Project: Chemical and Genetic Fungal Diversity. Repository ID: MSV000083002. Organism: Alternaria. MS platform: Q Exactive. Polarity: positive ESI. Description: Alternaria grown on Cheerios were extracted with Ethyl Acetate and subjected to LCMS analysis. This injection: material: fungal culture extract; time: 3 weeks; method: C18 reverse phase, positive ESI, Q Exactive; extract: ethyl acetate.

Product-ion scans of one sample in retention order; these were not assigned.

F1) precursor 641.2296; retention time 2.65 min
302.099[12]
362.120[100]
363.124[10]
